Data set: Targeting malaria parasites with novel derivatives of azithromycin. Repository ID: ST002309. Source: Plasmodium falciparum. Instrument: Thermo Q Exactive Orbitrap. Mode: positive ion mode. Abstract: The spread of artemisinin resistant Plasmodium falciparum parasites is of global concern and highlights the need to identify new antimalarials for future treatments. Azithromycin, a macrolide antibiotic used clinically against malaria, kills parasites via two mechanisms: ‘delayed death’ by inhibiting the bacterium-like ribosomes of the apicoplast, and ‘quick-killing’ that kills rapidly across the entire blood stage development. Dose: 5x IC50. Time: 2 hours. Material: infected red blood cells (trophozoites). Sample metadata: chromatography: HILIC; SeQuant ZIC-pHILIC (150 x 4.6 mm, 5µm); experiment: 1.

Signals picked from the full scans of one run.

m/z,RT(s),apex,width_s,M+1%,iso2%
352.253,681,2.4e5,99,-,-
187.108,686,1.3e7,22,9,-
800.811,688,2.9e5,157,-,-
884.794,689,2.6e5,148,-,-
217.118,692,3.6e6,26,10,1
217.107,694,2.9e5,591,-,-
130.086,713,1.4e6,15,-,-
265.138,714,2.3e5,22,-,-
213.098,721,5.4e6,37,8,-
152.057,721,8.3e5,13,7,-
227.114,721,8.3e5,17,11,-
174.039,721,6.5e5,17,7,-
118.086,725,1.2e6,16,7,-
253.129,738,2.6e5,16,15,-
116.071,739,5.4e6,14,-,-
117.074,742,3.4e5,14,-,-
194.118,743,2.6e5,118,-,-
758.820,755,2.2e5,136,-,-
255.101,762,7.5e5,14,9,6
244.129,762,5.5e5,14,-,-
173.092,763,4.3e5,17,11,-
182.081,767,9.2e5,16,-,-
385.128,779,4.0e6,15,19,5
203.103,785,5.1e5,15,9,-
327.130,788,1.8e6,15,15,3
230.113,806,3.7e6,16,10,2
559.158,810,2.4e5,11,32,-
348.070,812,3.6e6,15,13,2
246.181,813,9.2e5,21,16,-
212.095,814,2.1e7,50,-,-
461.271,814,8.8e5,11,23,-
170.058,814,5.9e5,11,-,-
382.205,814,3.3e5,11,-,-
360.224,814,1.2e6,11,17,-
708.079,817,1.2e6,14,-,-
214.091,817,9.9e5,50,-,-
149.023,817,8.5e5,93,9,-
708.581,817,3.6e5,12,-,-
1050.625,817,2.4e5,10,-,-
929.116,817,2.4e5,10,-,-
542.069,818,3.3e6,13,18,5
524.058,818,7.1e5,13,-,-
686.599,818,3.6e5,11,-,-
167.034,818,2.7e5,51,-,-
332.561,819,2.4e7,12,28,-
686.097,819,2.2e6,13,24,6
123.055,819,9.0e5,13,-,-
343.552,819,7.6e5,12,27,-
136.062,819,4.5e5,13,6,-
166.050,819,3.0e5,57,-,-
737.059,819,2.8e5,12,-,-
664.116,820,1.3e7,13,26,6
697.088,820,5.4e5,12,66,-
428.035,820,5.2e5,12,18,-
675.106,820,4.2e5,11,54,-
1039.635,820,2.8e5,8,65,-
766.037,821,4.3e5,13,55,-
338.182,822,4.0e5,12,14,-
564.050,823,3.6e5,13,-,-
205.068,823,2.9e5,12,-,-
823.996,824,2.2e5,11,51,69
233.113,825,3.7e5,14,-,-
183.086,828,2.5e5,11,-,-
258.110,833,2.1e6,15,10,2
144.138,833,2.6e5,574,-,-
344.065,835,4.8e5,14,13,-
362.076,836,2.2e5,12,-,-
237.063,837,2.2e5,12,16,-
473.120,838,3.7e5,15,-,-
247.092,844,3.0e5,14,13,-
436.745,847,2.6e5,22,15,-
132.065,848,1.9e6,14,6,-
711.069,850,1.5e6,22,11,-
713.066,851,1.8e6,22,-,-
717.060,851,9.3e5,21,-,-
251.069,851,3.1e5,13,-,-
715.063,852,1.5e6,22,-,-
198.097,853,4.2e6,16,7,2
709.072,853,8.0e5,22,14,-
180.087,853,6.9e5,24,8,-
719.058,854,3.7e5,23,-,-
277.103,854,2.7e5,12,19,-
179.048,854,2.3e5,14,-,-
308.091,856,3.4e7,15,12,4
132.077,856,5.1e5,15,-,-
330.073,857,4.7e5,14,18,-
120.066,861,2.3e6,13,4,-
233.077,865,3.3e5,13,-,-
184.073,866,5.4e7,12,5,1
190.071,866,2.5e5,13,-,-
262.050,867,5.0e5,14,12,-
184.087,868,2.6e5,13,-,-
90.055,868,2.5e5,9,-,-
263.087,870,1.3e6,9,11,-
306.129,870,8.4e5,9,11,-
249.108,871,3.4e6,14,10,-
156.077,873,3.7e6,79,-,-
206.055,873,2.5e5,12,-,-
215.618,877,1.8e6,13,-,-
384.115,877,4.5e5,16,17,-
